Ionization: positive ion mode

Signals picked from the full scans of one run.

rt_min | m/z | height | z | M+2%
5.05 | 236.944 | 6.1e0 | - | -
5.06 | 656.186 | 3.9e1 | - | -
5.06 | 110.019 | 1.3e1 | - | -
5.07 | 111.020 | 4.5e1 | - | -
5.07 | 589.196 | 2.5e1 | - | -
5.07 | 111.982 | 1.8e1 | - | -
5.07 | 207.072 | 5.1e0 | - | -
5.08 | 158.005 | 1.9e1 | - | -
5.10 | 271.081 | 1.4e1 | - | -
5.10 | 110.015 | 9.1e0 | - | -
5.11 | 442.235 | 3.8e1 | - | -
5.11 | 307.106 | 3.7e1 | - | -
5.11 | 163.057 | 1.7e1 | - | -
5.11 | 127.041 | 1.4e1 | - | -
5.12 | 159.969 | 1.2e1 | - | -
5.12 | 102.013 | 9.1e0 | - | -
5.12 | 318.044 | 3.0e1 | - | -
5.12 | 141.960 | 2.9e1 | - | -
5.12 | 130.013 | 9.2e0 | - | -
5.13 | 570.199 | 2.7e1 | - | -
5.13 | 112.958 | 1.0e1 | - | -
5.13 | 918.257 | 6.2e0 | - | -
5.14 | 358.277 | 1.7e1 | - | -
5.14 | 169.979 | 1.6e1 | - | -
5.15 | 111.986 | 1.8e1 | - | -
5.15 | 875.259 | 1.3e1 | - | -
5.16 | 393.211 | 2.7e1 | - | -
5.16 | 100.509 | 1.4e1 | - | -
5.18 | 114.966 | 9.1e0 | - | -
5.18 | 851.244 | 8.1e0 | - | -
5.19 | 110.020 | 1.6e1 | - | -
5.20 | 130.003 | 5.1e0 | - | -
5.20 | 100.013 | 4.1e0 | - | -
5.21 | 102.018 | 8.4e0 | - | -
5.23 | 401.166 | 3.7e1 | - | -
5.23 | 778.257 | 2.7e1 | - | -
5.23 | 550.244 | 1.4e1 | - | -
5.24 | 105.035 | 4.3e1 | - | -
5.24 | 184.975 | 8.3e0 | - | -
5.24 | 264.972 | 6.2e0 | - | -
5.26 | 523.250 | 1.0e1 | - | -
5.27 | 163.036 | 1.2e1 | - | -
5.29 | 1351.308 | 2.4e1 | - | -
5.29 | 899.116 | 1.3e1 | - | -
5.29 | 771.222 | 2.8e1 | - | -
5.29 | 633.073 | 2.7e1 | - | -
5.29 | 469.050 | 2.3e1 | - | -
5.29 | 1017.267 | 1.9e1 | - | -
5.29 | 541.116 | 1.6e1 | - | -
5.29 | 143.968 | 7.1e0 | - | -
5.29 | 773.211 | 6.1e0 | - | -
5.30 | 689.209 | 3.2e1 | - | -
5.30 | 1033.284 | 1.6e1 | - | -
5.30 | 629.103 | 1.1e1 | - | -
5.31 | 525.120 | 4.2e1 | - | -
5.31 | 115.962 | 1.1e1 | - | -
5.31 | 169.971 | 9.8e0 | - | -
5.34 | 846.206 | 2.3e1 | - | -
5.34 | 191.142 | 3.1e1 | - | -
5.34 | 182.984 | 9.6e0 | - | -
5.35 | 133.101 | 3.2e1 | - | -
5.35 | 393.187 | 1.6e1 | - | -
5.39 | 171.994 | 1.0e1 | - | -
5.39 | 835.266 | 3.0e1 | - | -
5.40 | 347.079 | 1.7e1 | - | -
5.40 | 802.227 | 6.1e0 | - | -
5.41 | 145.927 | 1.2e1 | - | -
5.41 | 859.205 | 1.1e1 | - | -
5.42 | 208.953 | 7.7e0 | - | -
5.42 | 851.288 | 4.9e0 | - | -
5.43 | 117.933 | 7.1e0 | - | -
5.43 | 177.059 | 6.1e0 | - | -
5.44 | 158.004 | 2.2e1 | - | -
5.45 | 111.517 | 9.1e0 | - | -
5.45 | 114.972 | 1.3e1 | - | -
5.45 | 139.992 | 1.2e1 | - | -
5.45 | 149.029 | 1.1e1 | - | -
5.45 | 100.510 | 1.0e1 | - | -
5.47 | 860.177 | 6.1e0 | - | -
5.48 | 186.958 | 4.5e1 | - | -
5.48 | 565.145 | 1.2e1 | - | -
5.50 | 792.229 | 4.1e0 | - | -
5.51 | 963.288 | 2.0e1 | - | -
5.51 | 773.259 | 1.4e1 | - | -
5.51 | 154.979 | 1.1e1 | - | -
5.52 | 714.208 | 1.9e1 | - | -
5.52 | 115.965 | 1.3e1 | - | -
5.53 | 141.960 | 3.9e1 | - | -
5.53 | 771.217 | 3.8e1 | - | -
5.53 | 680.200 | 2.1e1 | - | -
5.53 | 111.982 | 1.9e1 | - | -
5.54 | 177.057 | 1.7e1 | - | -
5.54 | 171.994 | 1.3e1 | - | -
5.54 | 182.973 | 1.2e1 | - | -
5.54 | 514.144 | 1.1e1 | - | -
5.55 | 112.017 | 2.6e1 | - | -
5.55 | 492.143 | 1.4e1 | - | -
5.56 | 835.257 | 2.7e1 | - | -
5.56 | 715.195 | 2.7e1 | - | -
5.56 | 110.017 | 1.9e1 | - | -
